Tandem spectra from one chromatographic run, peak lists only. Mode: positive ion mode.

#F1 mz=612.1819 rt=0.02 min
<peaks>
mz:593.8583 int:5
mz:544.8119 int:4
mz:490.0429 int:2
mz:373.0442 int:4
mz:357.1116 int:100
mz:356.0587 int:16
mz:355.0753 int:46
mz:339.1296 int:3
mz:282.9533 int:3
mz:266.9876 int:8
mz:222.0956 int:4
</peaks>

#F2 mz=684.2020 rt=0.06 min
<peaks>
mz:615.8887 int:3
mz:445.0774 int:3
mz:428.9323 int:100
mz:358.6780 int:2
mz:354.9811 int:23
mz:341.0572 int:29
mz:324.9153 int:2
mz:267.0013 int:4
</peaks>

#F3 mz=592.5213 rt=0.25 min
<peaks>
mz:583.3783 int:39
mz:582.6777 int:8
mz:575.4241 int:19
mz:574.6868 int:100
mz:573.4990 int:27
mz:570.5729 int:17
mz:569.7956 int:15
mz:566.8650 int:7
mz:562.1317 int:8
mz:559.5981 int:8
mz:556.4388 int:12
mz:554.3201 int:7
mz:546.0415 int:25
mz:539.3187 int:23
mz:525.1384 int:9
mz:509.9467 int:32
mz:509.2270 int:13
mz:482.7684 int:10
mz:456.5386 int:13
mz:454.7282 int:11
mz:444.8628 int:7
mz:311.3619 int:11
</peaks>

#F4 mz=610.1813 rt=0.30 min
<peaks>
mz:601.5323 int:2
mz:600.7087 int:9
mz:593.2610 int:16
mz:592.1893 int:79
mz:591.2961 int:7
mz:578.2839 int:5
mz:574.1795 int:5
mz:565.3671 int:4
mz:563.9049 int:4
mz:554.7366 int:3
mz:549.7952 int:2
mz:542.6476 int:2
mz:541.8539 int:7
mz:538.3221 int:3
mz:416.3651 int:3
mz:415.0260 int:4
mz:371.0593 int:6
mz:354.9526 int:100
mz:281.0520 int:11
mz:266.9810 int:6
mz:221.0622 int:6
mz:184.1984 int:3
</peaks>

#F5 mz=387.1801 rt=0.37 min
<peaks>
mz:369.0765 int:6
mz:326.9116 int:2
mz:280.9854 int:29
mz:265.0303 int:10
mz:262.9393 int:14
mz:245.0016 int:4
mz:233.0813 int:4
mz:144.9783 int:4
mz:137.1549 int:2
mz:126.9265 int:15
mz:118.9441 int:9
mz:108.9294 int:3
mz:104.9570 int:100
mz:96.9065 int:6
</peaks>

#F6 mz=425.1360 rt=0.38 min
<peaks>
mz:415.7989 int:19
mz:411.3183 int:5
mz:407.9086 int:18
mz:407.0523 int:100
mz:406.3139 int:5
mz:393.2133 int:12
mz:390.3177 int:4
mz:388.9208 int:9
mz:381.1761 int:9
mz:380.3172 int:3
mz:378.8588 int:5
mz:369.2778 int:7
mz:368.1783 int:12
mz:365.0049 int:17
mz:361.2277 int:4
mz:353.2345 int:3
mz:343.3645 int:6
mz:337.1301 int:3
mz:335.0474 int:5
mz:327.0396 int:4
mz:315.2375 int:4
mz:304.8273 int:7
</peaks>

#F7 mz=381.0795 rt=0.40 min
<peaks>
mz:364.0869 int:8
mz:363.1885 int:100
mz:362.2671 int:24
mz:353.0783 int:6
mz:348.2721 int:5
mz:346.1350 int:3
mz:345.0534 int:11
mz:337.2297 int:10
mz:336.2805 int:10
mz:335.1279 int:4
mz:324.8239 int:9
mz:321.1693 int:9
mz:319.1382 int:5
mz:311.2747 int:8
mz:307.3803 int:7
mz:306.1461 int:4
mz:277.2251 int:6
mz:265.1333 int:4
mz:260.9604 int:5
mz:215.0510 int:4
mz:206.1683 int:7
mz:193.1929 int:7
</peaks>

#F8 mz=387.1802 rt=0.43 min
<peaks>
mz:369.0789 int:3
mz:280.9689 int:31
mz:265.0110 int:11
mz:262.9333 int:16
mz:245.0511 int:4
mz:232.9461 int:4
mz:144.8982 int:5
mz:136.9849 int:3
mz:126.9130 int:19
mz:118.9629 int:9
mz:109.0045 int:3
mz:104.9720 int:100
mz:103.0758 int:3
mz:96.9210 int:5
</peaks>

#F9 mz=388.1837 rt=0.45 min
<peaks>
mz:370.1347 int:8
mz:281.9850 int:32
mz:280.9980 int:21
mz:266.0417 int:11
mz:265.0569 int:5
mz:263.9666 int:14
mz:262.9741 int:7
mz:246.0299 int:4
mz:234.0417 int:3
mz:232.9951 int:4
mz:145.9395 int:2
mz:144.9785 int:6
mz:137.0484 int:3
mz:127.8682 int:9
mz:126.9072 int:25
mz:119.9503 int:7
mz:119.0807 int:10
mz:108.9930 int:4
mz:105.9550 int:55
mz:104.9501 int:100
mz:97.9667 int:3
mz:97.0294 int:6
</peaks>

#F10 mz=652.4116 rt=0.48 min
<peaks>
mz:645.8551 int:5
mz:643.4033 int:7
mz:640.9107 int:10
mz:636.5853 int:4
mz:635.1394 int:100
mz:634.2333 int:13
mz:620.3145 int:4
mz:616.9819 int:23
mz:598.8256 int:7
mz:592.9584 int:4
mz:531.9572 int:4
mz:430.2719 int:6
mz:356.1746 int:7
mz:264.9668 int:4
</peaks>

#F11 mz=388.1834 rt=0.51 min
<peaks>
mz:370.0632 int:6
mz:281.9926 int:29
mz:280.9756 int:15
mz:266.1425 int:8
mz:265.0966 int:6
mz:263.9631 int:15
mz:262.9771 int:8
mz:246.0885 int:3
mz:244.9787 int:2
mz:233.9281 int:3
mz:233.0267 int:2
mz:145.8735 int:3
mz:144.9671 int:6
mz:128.0346 int:9
mz:126.8950 int:19
mz:119.9711 int:6
mz:118.9608 int:9
mz:108.9907 int:3
mz:105.9675 int:56
mz:104.9631 int:100
mz:102.9662 int:3
mz:96.9219 int:5
</peaks>

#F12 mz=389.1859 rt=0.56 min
<peaks>
mz:379.7513 int:4
mz:371.1168 int:25
mz:353.2303 int:4
mz:283.0667 int:34
mz:281.9254 int:18
mz:281.0876 int:5
mz:267.1730 int:8
mz:266.0522 int:4
mz:265.0215 int:13
mz:264.0491 int:12
mz:247.0269 int:4
mz:235.0289 int:4
mz:234.0284 int:3
mz:128.9801 int:8
mz:127.9639 int:11
mz:126.9828 int:20
mz:120.0421 int:5
mz:119.0189 int:9
mz:107.0638 int:12
mz:105.9647 int:58
mz:104.9318 int:100
mz:104.0374 int:3
</peaks>

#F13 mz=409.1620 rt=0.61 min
<peaks>
mz:392.1100 int:23
mz:391.0904 int:100
mz:379.2258 int:9
mz:377.2137 int:16
mz:374.2727 int:3
mz:373.0482 int:13
mz:367.9573 int:8
mz:365.9606 int:10
mz:364.2727 int:5
mz:352.8524 int:9
mz:329.0536 int:9
mz:327.0909 int:4
mz:309.1818 int:4
mz:294.9561 int:8
mz:289.1525 int:100
mz:227.1818 int:4
mz:222.2727 int:4
mz:221.2727 int:4
mz:122.0909 int:4
</peaks>

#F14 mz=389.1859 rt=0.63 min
<peaks>
mz:372.1406 int:3
mz:371.0609 int:24
mz:283.1503 int:32
mz:282.0171 int:18
mz:281.1361 int:3
mz:267.1225 int:4
mz:266.0628 int:7
mz:265.0685 int:20
mz:264.1649 int:8
mz:246.1375 int:3
mz:234.0977 int:3
mz:144.9681 int:4
mz:129.0743 int:8
mz:127.9689 int:8
mz:127.0188 int:21
mz:120.1213 int:5
mz:119.0381 int:7
mz:109.0373 int:6
mz:106.9745 int:17
mz:105.9906 int:58
mz:104.9659 int:100
mz:96.9668 int:4
</peaks>

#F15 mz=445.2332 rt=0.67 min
<peaks>
mz:428.9804 int:100
mz:427.1907 int:24
mz:341.0959 int:9
mz:274.8273 int:32
</peaks>

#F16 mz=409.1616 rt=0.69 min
<peaks>
mz:399.7506 int:38
mz:394.2727 int:4
mz:391.2003 int:100
mz:381.2727 int:4
mz:379.0492 int:8
mz:377.2291 int:8
mz:373.1468 int:21
mz:368.2248 int:8
mz:367.0518 int:9
mz:365.3816 int:16
mz:362.0909 int:4
mz:349.2341 int:15
mz:348.6876 int:18
mz:327.2185 int:9
mz:319.0000 int:5
mz:312.8653 int:9
mz:305.2583 int:18
mz:295.2727 int:4
mz:289.0012 int:100
mz:280.0938 int:15
mz:157.0909 int:4
mz:127.0430 int:8
</peaks>

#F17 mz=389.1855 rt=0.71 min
<peaks>
mz:371.1047 int:20
mz:283.0324 int:25
mz:282.0120 int:12
mz:281.0342 int:3
mz:267.0041 int:10
mz:266.1355 int:5
mz:265.0016 int:12
mz:264.0529 int:9
mz:247.0999 int:3
mz:234.9385 int:4
mz:234.0538 int:3
mz:129.0565 int:5
mz:127.9634 int:11
mz:127.0370 int:10
mz:120.1150 int:4
mz:119.0649 int:7
mz:109.0640 int:2
mz:107.0407 int:9
mz:105.9896 int:53
mz:104.9785 int:100
mz:97.9135 int:2
mz:96.9636 int:2
</peaks>

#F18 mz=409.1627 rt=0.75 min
<peaks>
mz:392.7847 int:12
mz:392.0862 int:23
mz:391.1754 int:65
mz:380.4023 int:11
mz:373.4546 int:4
mz:368.1372 int:11
mz:363.1307 int:15
mz:349.8768 int:13
mz:319.3141 int:10
mz:289.0910 int:100
mz:281.0182 int:23
mz:275.2727 int:5
mz:261.3280 int:11
mz:179.2200 int:12
mz:150.8559 int:11
</peaks>

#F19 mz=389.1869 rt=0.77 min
<peaks>
mz:371.1023 int:16
mz:283.0412 int:33
mz:281.9766 int:16
mz:267.1115 int:7
mz:266.0489 int:9
mz:265.0730 int:15
mz:263.9191 int:8
mz:245.9704 int:3
mz:234.8686 int:7
mz:146.1615 int:4
mz:144.9664 int:3
mz:128.9921 int:7
mz:128.1321 int:5
mz:127.0366 int:9
mz:119.9324 int:4
mz:119.0564 int:7
mz:107.0847 int:17
mz:105.9539 int:63
mz:104.9825 int:100
mz:103.0155 int:4
mz:98.0714 int:3
mz:96.9531 int:5
</peaks>

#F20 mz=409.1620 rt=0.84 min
<peaks>
mz:391.9154 int:17
mz:391.2860 int:57
mz:390.7826 int:55
mz:381.2836 int:20
mz:376.3250 int:15
mz:373.3666 int:24
mz:372.8259 int:36
mz:367.9611 int:16
mz:363.3721 int:30
mz:353.0889 int:14
mz:351.6799 int:12
mz:349.0000 int:4
mz:331.2727 int:6
mz:329.3636 int:5
mz:322.3694 int:15
mz:311.0909 int:6
mz:289.1048 int:100
mz:249.0909 int:5
mz:222.0467 int:10
mz:207.0909 int:5
mz:199.8426 int:50
mz:198.9964 int:16
</peaks>

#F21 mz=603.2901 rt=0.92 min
<peaks>
mz:594.4177 int:4
mz:586.2728 int:2
mz:585.2994 int:55
mz:565.0477 int:4
mz:475.8617 int:7
mz:449.2849 int:10
mz:441.2550 int:9
mz:422.9593 int:4
mz:361.1855 int:100
mz:343.1659 int:7
mz:335.1959 int:10
mz:317.1433 int:9
mz:287.1687 int:48
mz:271.3282 int:5
mz:269.2866 int:100
mz:261.1329 int:5
mz:253.2241 int:4
mz:213.1818 int:2
mz:171.1722 int:11
</peaks>

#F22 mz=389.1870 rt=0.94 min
<peaks>
mz:371.3249 int:12
mz:353.0105 int:3
mz:283.0167 int:26
mz:282.0388 int:14
mz:267.0334 int:3
mz:266.1465 int:3
mz:265.0530 int:15
mz:264.0984 int:10
mz:247.1782 int:5
mz:235.0969 int:4
mz:147.1479 int:2
mz:129.0266 int:6
mz:128.0373 int:7
mz:127.0091 int:10
mz:121.1330 int:3
mz:120.0078 int:5
mz:119.0319 int:4
mz:106.9728 int:12
mz:105.9764 int:56
mz:104.9759 int:100
mz:98.0352 int:3
mz:96.9843 int:7
</peaks>

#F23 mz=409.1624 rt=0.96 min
<peaks>
mz:403.3180 int:15
mz:395.2727 int:5
mz:392.9572 int:13
mz:391.8182 int:5
mz:391.0830 int:49
mz:385.9546 int:15
mz:374.0909 int:5
mz:372.3235 int:26
mz:365.2727 int:6
mz:363.2533 int:50
mz:338.0909 int:5
mz:329.3341 int:53
mz:289.2146 int:100
mz:267.1818 int:6
mz:240.1351 int:9
mz:198.9583 int:12
</peaks>

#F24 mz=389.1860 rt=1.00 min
<peaks>
mz:371.1722 int:15
mz:283.1310 int:27
mz:282.0941 int:19
mz:281.1029 int:4
mz:267.1834 int:10
mz:266.1898 int:7
mz:265.0213 int:28
mz:264.0486 int:5
mz:263.0627 int:5
mz:235.1512 int:5
mz:144.9760 int:4
mz:137.0282 int:3
mz:129.0064 int:6
mz:128.0202 int:5
mz:126.8929 int:15
mz:119.9629 int:4
mz:119.0215 int:10
mz:106.8805 int:15
mz:105.9673 int:63
mz:104.9223 int:100
mz:103.0313 int:5
mz:97.0495 int:7
</peaks>

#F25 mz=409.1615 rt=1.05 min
<peaks>
mz:391.6721 int:34
mz:390.9853 int:53
mz:379.0771 int:16
mz:373.4546 int:4
mz:368.0490 int:14
mz:365.4030 int:11
mz:363.2285 int:7
mz:353.3636 int:4
mz:349.0909 int:3
mz:329.0909 int:3
mz:304.9091 int:4
mz:289.1228 int:100
mz:263.2727 int:4
mz:215.1267 int:9
mz:156.0909 int:5
</peaks>

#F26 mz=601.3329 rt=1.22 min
<peaks>
mz:594.6827 int:25
mz:591.5901 int:6
mz:584.1751 int:65
mz:583.6164 int:36
mz:583.0036 int:100
mz:565.0963 int:17
mz:535.2271 int:7
mz:529.4555 int:10
mz:517.3266 int:9
mz:495.3789 int:13
mz:494.0909 int:3
mz:465.0459 int:6
mz:416.4002 int:8
mz:415.3053 int:47
mz:341.3668 int:13
mz:335.0909 int:3
mz:301.3636 int:3
mz:292.2322 int:9
</peaks>

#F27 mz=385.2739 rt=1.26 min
<peaks>
mz:367.2911 int:54
mz:214.9437 int:100
mz:209.0895 int:19
mz:199.2139 int:25
mz:185.0831 int:33
mz:181.2162 int:33
mz:173.1019 int:26
mz:171.1028 int:32
mz:169.0067 int:19
mz:167.0939 int:31
mz:159.1305 int:40
mz:157.0014 int:19
mz:147.1674 int:23
mz:145.0620 int:29
mz:143.1156 int:23
mz:133.0885 int:26
mz:131.1489 int:35
mz:129.0933 int:25
mz:121.1160 int:29
mz:119.0288 int:48
mz:117.0963 int:20
mz:105.0989 int:20
</peaks>

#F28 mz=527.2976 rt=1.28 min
<peaks>
mz:517.7378 int:5
mz:510.3184 int:14
mz:509.2230 int:100
mz:492.2291 int:2
mz:399.1365 int:2
mz:386.2442 int:22
mz:312.2288 int:3
mz:294.3154 int:3
mz:225.0911 int:4
</peaks>

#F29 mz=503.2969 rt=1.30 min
<peaks>
mz:486.2531 int:10
mz:485.2429 int:17
mz:467.0823 int:8
mz:415.0708 int:19
mz:341.1218 int:8
mz:298.7661 int:6
mz:280.9462 int:100
mz:265.0039 int:4
mz:221.0712 int:14
</peaks>

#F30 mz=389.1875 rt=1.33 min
<peaks>
mz:371.2434 int:13
mz:282.9821 int:32
mz:281.9945 int:24
mz:281.0023 int:5
mz:267.1219 int:9
mz:265.0779 int:20
mz:264.0402 int:3
mz:234.0533 int:4
mz:144.8604 int:3
mz:137.9977 int:4
mz:137.0477 int:3
mz:128.9911 int:4
mz:127.9965 int:13
mz:127.0106 int:17
mz:121.0525 int:3
mz:120.0166 int:6
mz:118.9867 int:9
mz:109.1284 int:3
mz:107.0506 int:17
mz:105.9711 int:66
mz:104.9560 int:100
mz:96.9870 int:3
</peaks>

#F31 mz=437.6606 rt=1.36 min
<peaks>
mz:428.1321 int:15
mz:420.2998 int:35
mz:419.7724 int:17
mz:419.1629 int:100
mz:395.2339 int:12
mz:391.9091 int:7
mz:389.1818 int:7
mz:377.4546 int:5
mz:346.9091 int:5
mz:317.0495 int:12
mz:303.2678 int:28
mz:293.3262 int:15
mz:199.0909 int:6
</peaks>

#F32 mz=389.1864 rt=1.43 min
<peaks>
mz:371.0958 int:7
mz:283.0369 int:34
mz:282.0255 int:20
mz:281.0324 int:5
mz:267.1370 int:10
mz:266.0185 int:6
mz:264.9561 int:16
mz:263.9203 int:11
mz:262.9886 int:4
mz:144.9884 int:4
mz:136.9942 int:4
mz:128.8938 int:8
mz:127.9339 int:10
mz:126.8989 int:19
mz:120.0190 int:8
mz:118.9700 int:9
mz:109.0163 int:4
mz:106.9591 int:16
mz:105.9796 int:63
mz:104.9690 int:100
mz:103.0351 int:4
mz:96.9998 int:5
</peaks>

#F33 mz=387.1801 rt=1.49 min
<peaks>
mz:369.1040 int:3
mz:280.9612 int:30
mz:265.0236 int:8
mz:262.9330 int:15
mz:244.9820 int:3
mz:232.9261 int:4
mz:144.9468 int:5
mz:136.9613 int:3
mz:126.8969 int:16
mz:118.9879 int:9
mz:108.8952 int:3
mz:104.9728 int:100
mz:102.9399 int:3
mz:96.9010 int:5
</peaks>

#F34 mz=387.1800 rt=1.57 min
<peaks>
mz:369.0460 int:3
mz:281.0284 int:30
mz:265.0544 int:9
mz:262.9078 int:15
mz:244.9661 int:4
mz:232.9629 int:4
mz:144.9298 int:5
mz:136.9512 int:3
mz:126.9220 int:19
mz:118.9406 int:9
mz:108.8795 int:3
mz:104.9650 int:100
mz:102.9503 int:3
mz:96.8971 int:5
</peaks>

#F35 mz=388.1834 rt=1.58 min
<peaks>
mz:370.1487 int:5
mz:281.9858 int:23
mz:280.9675 int:17
mz:266.1052 int:8
mz:265.1737 int:6
mz:263.9794 int:14
mz:263.0263 int:10
mz:246.0329 int:3
mz:233.9855 int:3
mz:233.0915 int:3
mz:144.9451 int:4
mz:137.9566 int:2
mz:136.9765 int:3
mz:128.0275 int:6
mz:126.8846 int:18
mz:119.9985 int:4
mz:119.0897 int:7
mz:109.0262 int:2
mz:105.9899 int:61
mz:104.9666 int:100
mz:97.0032 int:7
</peaks>

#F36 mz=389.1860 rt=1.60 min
<peaks>
mz:372.1920 int:2
mz:371.2006 int:21
mz:292.8449 int:4
mz:283.1320 int:35
mz:282.0295 int:12
mz:280.9683 int:12
mz:267.1454 int:10
mz:265.1421 int:10
mz:234.9028 int:2
mz:128.9921 int:5
mz:128.0095 int:7
mz:126.9473 int:10
mz:121.0987 int:3
mz:119.0879 int:8
mz:110.1428 int:2
mz:107.0752 int:13
mz:105.9896 int:56
mz:104.9405 int:100
mz:97.0663 int:5
</peaks>

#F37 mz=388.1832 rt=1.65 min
<peaks>
mz:370.0973 int:7
mz:282.0047 int:32
mz:281.0244 int:16
mz:266.1427 int:6
mz:265.0991 int:5
mz:263.9671 int:14
mz:262.9543 int:10
mz:246.0220 int:3
mz:234.0683 int:2
mz:233.1140 int:2
mz:145.0036 int:7
mz:137.0300 int:4
mz:128.0148 int:7
mz:126.9071 int:21
mz:119.9068 int:3
mz:118.9652 int:9
mz:108.9674 int:3
mz:105.9773 int:51
mz:104.9845 int:100
mz:103.0962 int:2
mz:96.9898 int:5
</peaks>

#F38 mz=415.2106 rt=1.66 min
<peaks>
mz:397.1373 int:5
mz:340.9928 int:4
mz:326.8682 int:28
mz:295.1475 int:13
mz:279.1021 int:3
mz:277.0580 int:6
mz:251.2294 int:3
mz:144.9981 int:2
mz:133.0636 int:7
mz:126.8623 int:6
mz:118.9944 int:100
</peaks>

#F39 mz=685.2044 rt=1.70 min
<peaks>
mz:667.7780 int:3
mz:667.0109 int:8
mz:469.8281 int:4
mz:446.3210 int:3
mz:430.0609 int:100
mz:429.0605 int:45
mz:356.0074 int:11
mz:354.9664 int:13
mz:341.9826 int:16
mz:340.9058 int:4
mz:267.9834 int:6
</peaks>

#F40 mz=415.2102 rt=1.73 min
<peaks>
mz:397.2740 int:5
mz:341.0487 int:2
mz:326.9237 int:15
mz:295.0612 int:16
mz:279.1278 int:6
mz:277.1048 int:5
mz:133.0413 int:7
mz:126.9892 int:7
mz:118.9780 int:100
</peaks>

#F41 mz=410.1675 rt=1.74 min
<peaks>
mz:374.0925 int:52
mz:364.0000 int:5
mz:290.0659 int:92
mz:289.0741 int:100
mz:284.3120 int:13
mz:272.0000 int:6
mz:197.1343 int:12
</peaks>

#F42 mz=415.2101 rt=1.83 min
<peaks>
mz:397.1784 int:4
mz:341.0318 int:3
mz:327.0121 int:15
mz:295.0142 int:15
mz:277.0321 int:3
mz:133.0992 int:8
mz:127.0232 int:6
mz:118.9824 int:100
mz:105.0841 int:3
</peaks>

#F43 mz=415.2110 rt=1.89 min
<peaks>
mz:396.8913 int:4
mz:341.0357 int:2
mz:326.8678 int:14
mz:295.0348 int:14
mz:276.8712 int:5
mz:133.0423 int:6
mz:126.8927 int:6
mz:119.0036 int:100
</peaks>

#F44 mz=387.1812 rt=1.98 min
<peaks>
mz:369.0753 int:10
mz:326.8603 int:6
mz:281.1050 int:26
mz:265.1488 int:8
mz:263.0910 int:9
mz:244.9768 int:2
mz:232.9835 int:3
mz:203.2585 int:2
mz:145.0399 int:6
mz:136.9941 int:3
mz:127.0357 int:17
mz:119.1045 int:7
mz:109.0482 int:5
mz:104.9353 int:100
mz:97.0271 int:5
</peaks>

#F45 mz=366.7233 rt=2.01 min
<peaks>
mz:349.2469 int:100
mz:348.1911 int:55
mz:331.3636 int:2
mz:325.8182 int:3
mz:324.7690 int:6
mz:305.8619 int:8
mz:279.1299 int:4
mz:267.2581 int:12
mz:265.0909 int:2
mz:263.1818 int:2
mz:250.2387 int:13
mz:240.0000 int:2
mz:236.0446 int:11
mz:228.8688 int:5
</peaks>

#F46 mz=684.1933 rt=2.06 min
<peaks>
mz:672.7300 int:3
mz:666.5499 int:5
mz:577.0821 int:3
mz:445.1804 int:2
mz:428.9351 int:100
mz:355.0912 int:22
mz:341.1013 int:25
mz:221.1295 int:4
</peaks>

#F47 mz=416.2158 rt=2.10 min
<peaks>
mz:398.1480 int:10
mz:328.0865 int:16
mz:327.0343 int:2
mz:296.1070 int:11
mz:295.0478 int:9
mz:278.0092 int:4
mz:146.0885 int:2
mz:132.9968 int:3
mz:127.0159 int:9
mz:119.9742 int:65
mz:118.9812 int:100
mz:117.0414 int:2
</peaks>

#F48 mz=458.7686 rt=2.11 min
<peaks>
mz:441.0384 int:100
mz:440.0353 int:11
mz:423.1819 int:9
mz:420.4101 int:4
mz:419.7759 int:7
mz:413.8528 int:5
mz:399.3511 int:11
mz:397.8182 int:2
mz:395.1355 int:4
mz:371.2213 int:7
mz:369.2261 int:4
mz:332.8664 int:6
mz:328.0909 int:2
mz:323.9091 int:2
mz:293.0390 int:4
mz:246.0201 int:7
mz:244.9091 int:3
mz:156.0909 int:2
mz:119.1280 int:6
</peaks>

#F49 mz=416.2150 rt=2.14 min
<peaks>
mz:398.0820 int:10
mz:379.8887 int:4
mz:357.9962 int:3
mz:341.9730 int:2
mz:327.9980 int:22
mz:326.9680 int:5
mz:296.0644 int:13
mz:295.0479 int:14
mz:279.0883 int:3
mz:278.2127 int:4
mz:277.1035 int:4
mz:247.9652 int:5
mz:134.0299 int:3
mz:133.0446 int:7
mz:128.0202 int:4
mz:127.0400 int:5
mz:119.9815 int:78
mz:119.0098 int:100
</peaks>

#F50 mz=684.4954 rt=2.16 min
<peaks>
mz:666.9647 int:7
mz:428.9639 int:100
mz:358.8282 int:2
mz:355.1043 int:20
mz:341.0745 int:25
mz:281.1356 int:3
mz:221.1396 int:8
</peaks>

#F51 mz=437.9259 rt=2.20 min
<peaks>
mz:421.4484 int:6
mz:420.5054 int:14
mz:419.3444 int:24
mz:410.3163 int:3
mz:402.2700 int:5
mz:392.1758 int:6
mz:304.1360 int:22
mz:302.9877 int:100
mz:243.0440 int:3
mz:225.0453 int:2
</peaks>

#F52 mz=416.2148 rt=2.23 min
<peaks>
mz:398.0539 int:6
mz:358.3842 int:2
mz:341.9194 int:2
mz:327.9469 int:11
mz:327.0793 int:5
mz:296.0424 int:16
mz:295.0671 int:8
mz:280.0822 int:3
mz:133.9975 int:2
mz:133.0515 int:6
mz:127.0665 int:6
mz:119.9685 int:64
mz:119.0057 int:100
</peaks>

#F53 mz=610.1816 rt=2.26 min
<peaks>
mz:592.4154 int:5
mz:591.2269 int:2
mz:572.0554 int:3
mz:371.0422 int:10
mz:355.1116 int:100
mz:281.0971 int:11
mz:267.0020 int:6
mz:221.1176 int:8
</peaks>

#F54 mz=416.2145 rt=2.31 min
<peaks>
mz:398.1291 int:7
mz:328.8149 int:3
mz:328.0203 int:7
mz:296.1535 int:13
mz:295.1072 int:11
mz:279.1706 int:5
mz:277.9780 int:4
mz:133.9694 int:2
mz:133.0309 int:3
mz:127.9783 int:3
mz:127.0342 int:6
mz:119.9495 int:56
mz:119.0144 int:100
mz:116.9936 int:2
</peaks>

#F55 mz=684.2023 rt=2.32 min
<peaks>
mz:428.9312 int:100
mz:410.4060 int:2
mz:355.0384 int:22
mz:341.0670 int:29
mz:281.0529 int:4
mz:267.0973 int:3
</peaks>

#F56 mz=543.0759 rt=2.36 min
<peaks>
mz:526.3843 int:8
mz:525.3855 int:19
mz:524.3791 int:100
mz:497.0311 int:8
mz:483.0856 int:12
mz:474.9904 int:6
mz:358.4073 int:3
mz:184.0689 int:27
</peaks>

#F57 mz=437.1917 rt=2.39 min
<peaks>
mz:428.1288 int:2
mz:419.3488 int:15
mz:418.7617 int:12
mz:401.3142 int:2
mz:392.7681 int:3
mz:392.0840 int:5
mz:391.3796 int:9
mz:365.1299 int:3
mz:351.9036 int:3
mz:347.8030 int:6
mz:346.8272 int:9
mz:305.2214 int:2
mz:303.0910 int:100
mz:283.0409 int:2
mz:253.2366 int:2
mz:208.1311 int:2
</peaks>

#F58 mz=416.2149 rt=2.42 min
<peaks>
mz:400.1043 int:2
mz:398.2055 int:4
mz:369.9179 int:2
mz:358.2123 int:2
mz:342.0718 int:2
mz:327.9502 int:18
mz:326.9652 int:5
mz:296.1376 int:15
mz:295.1128 int:5
mz:280.1793 int:4
mz:277.9646 int:3
mz:277.0193 int:5
mz:134.0221 int:3
mz:132.9878 int:6
mz:127.9198 int:2
mz:127.0293 int:5
mz:120.0676 int:58
mz:118.9929 int:100
</peaks>

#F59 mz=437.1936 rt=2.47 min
<peaks>
mz:420.1792 int:14
mz:419.2227 int:45
mz:402.3526 int:16
mz:392.4688 int:8
mz:390.7725 int:3
mz:378.9602 int:4
mz:377.2258 int:7
mz:303.0744 int:100
mz:210.1329 int:4
mz:198.2320 int:4
</peaks>

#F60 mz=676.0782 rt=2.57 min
<peaks>
mz:663.4592 int:24
mz:658.3827 int:100
mz:640.0034 int:20
mz:631.3154 int:10
mz:629.8182 int:6
mz:615.8182 int:6
mz:613.2728 int:5
mz:609.8182 int:4
mz:562.4545 int:5
mz:542.2272 int:10
mz:537.7273 int:6
mz:525.6364 int:5
mz:349.9091 int:5
</peaks>

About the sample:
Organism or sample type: Mus musculus
Mass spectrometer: LTQ-FT Thermo Scientific
Material: hepatocyte lipid droplets
Method: TG positive mode LC-MS, LTQ ion trap
Treatment: fed high-fat diet
Genotype: wild type
Dataset: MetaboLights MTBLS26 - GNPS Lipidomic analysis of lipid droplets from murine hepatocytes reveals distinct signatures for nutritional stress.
